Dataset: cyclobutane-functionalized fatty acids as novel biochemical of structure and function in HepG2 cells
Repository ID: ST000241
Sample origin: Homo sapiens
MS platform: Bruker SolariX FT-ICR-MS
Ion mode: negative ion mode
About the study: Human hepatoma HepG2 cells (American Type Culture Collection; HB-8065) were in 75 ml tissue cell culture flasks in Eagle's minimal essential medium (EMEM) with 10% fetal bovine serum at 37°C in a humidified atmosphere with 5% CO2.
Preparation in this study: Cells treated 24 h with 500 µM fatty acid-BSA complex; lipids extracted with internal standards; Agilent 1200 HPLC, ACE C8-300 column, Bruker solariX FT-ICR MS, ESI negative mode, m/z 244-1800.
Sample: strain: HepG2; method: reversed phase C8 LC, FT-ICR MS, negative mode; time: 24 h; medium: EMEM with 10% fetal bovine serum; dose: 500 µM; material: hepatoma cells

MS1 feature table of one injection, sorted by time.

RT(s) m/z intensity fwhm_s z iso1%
3011 830.556 1.2e5 19 - -
3015 276.203 5.4e4 13 - -
3016 830.572 9.7e4 8 - -
3018 831.636 1.1e5 45 - -
3019 669.056 9.3e4 6 - -
3019 844.507 9.3e4 9 - -
3022 834.590 8.3e4 11 - -
3033 828.084 1.2e5 10 - -
3036 1401.912 1.3e5 7 - -
3039 669.057 7.7e4 14 - -
3041 803.605 1.0e5 5 - -
3041 223.036 7.2e4 33 - -
3054 275.047 5.2e4 8 - -
3055 830.572 1.4e5 22 - -
3058 459.196 8.9e4 7 - -
3060 1449.908 1.4e5 12 - -
3063 1450.910 1.2e5 10 - -
3063 669.057 8.6e4 9 - -
3063 669.085 8.4e4 20 - -
3066 718.522 1.3e5 14 - -
3068 807.594 8.6e4 12 - -
3072 828.574 1.4e5 20 - -
3072 943.539 1.3e5 13 - -
3073 804.538 1.2e5 10 - -
3073 809.580 1.1e5 7 - -
3075 1403.919 1.3e5 11 - -
3075 922.549 1.3e5 23 - -
3075 276.537 5.7e4 5 - -
3076 858.524 1.1e5 7 - -
3076 818.559 8.6e4 7 - -
3077 900.567 1.4e5 37 - -
3077 804.611 1.2e5 35 - -
3078 832.606 9.2e4 6 - -
3079 855.635 1.1e5 13 - -
3083 276.203 1.1e5 40 - -
3084 832.564 1.4e5 7 - -
3084 809.580 1.5e5 27 - -
3085 832.606 1.0e5 13 - -
3087 747.547 1.1e5 15 - -
3087 804.537 1.0e5 10 - -
3087 277.547 7.2e4 22 - -
3088 764.526 1.4e5 46 - -
3091 829.620 1.3e5 42 - -
3093 778.543 1.1e5 10 - -
3093 669.056 1.1e5 20 - -
3093 830.551 1.3e5 6 - -
3095 855.635 1.2e5 5 - -
3096 807.554 1.1e5 10 - -
3096 806.540 1.0e5 34 - -
3097 832.641 1.4e5 26 - -
3099 842.567 1.0e5 9 - -
3101 747.547 1.1e5 10 - -
3103 669.085 9.3e4 44 - -
3105 223.036 7.8e4 66 - -
3105 807.552 7.1e4 5 - -
3111 669.056 1.0e5 18 - -
3114 272.006 1.0e5 13 - -
3120 194.927 1.1e5 13 - -
3122 828.084 9.0e4 8 - -
3122 456.802 6.2e4 7 - -
3126 982.098 1.2e5 16 - -
3128 669.086 8.9e4 9 - -
3136 275.047 6.2e4 14 - -
3138 669.085 8.2e4 4 - -
3141 223.036 8.0e4 40 - -
3146 651.177 6.4e4 5 - -
3156 669.085 8.7e4 14 - -
3157 275.047 4.9e4 7 - -
3173 669.085 7.8e4 6 - -
3181 982.097 8.7e4 5 - -
3184 650.855 6.6e4 9 - -
3201 981.097 1.5e5 57 - -
3207 223.036 5.6e4 14 - -
3224 651.175 7.5e4 7 - -
3225 223.036 5.9e4 7 - -
3237 828.082 8.2e4 8 - -
3242 981.096 1.5e5 11 - -
3249 669.057 9.4e4 6 - -
3267 650.923 8.8e4 7 - -
3268 223.036 7.2e4 47 - -
3282 669.085 9.1e4 12 - -
3289 223.036 6.6e4 16 - -
3302 669.085 1.0e5 6 - -
3311 223.036 5.9e4 13 - -
3322 669.086 7.6e4 5 - -
3324 223.036 6.7e4 6 - -
3326 981.097 1.4e5 75 - -
3333 223.036 6.1e4 10 - -
3337 981.096 1.2e5 10 - -
3340 649.974 8.2e4 6 - -
3343 828.079 7.0e4 9 - -
3347 513.055 6.1e4 5 - -
3391 223.036 6.6e4 22 - -
3399 223.036 6.2e4 12 - -
3418 669.085 8.8e4 17 - -
3418 223.036 6.0e4 8 - -
3428 223.036 7.3e4 6 - -
3435 669.057 9.7e4 7 - -
3449 650.574 7.3e4 9 - -
3449 223.036 6.6e4 10 - -
3459 650.059 8.6e4 8 - -
3487 981.097 1.4e5 30 - -
3494 223.036 6.6e4 39 - -
3498 828.081 8.3e4 8 - -
3516 223.036 5.8e4 12 - -
3527 981.097 1.5e5 41 - -
3551 828.084 8.9e4 25 - -
3555 223.036 7.0e4 11 - -
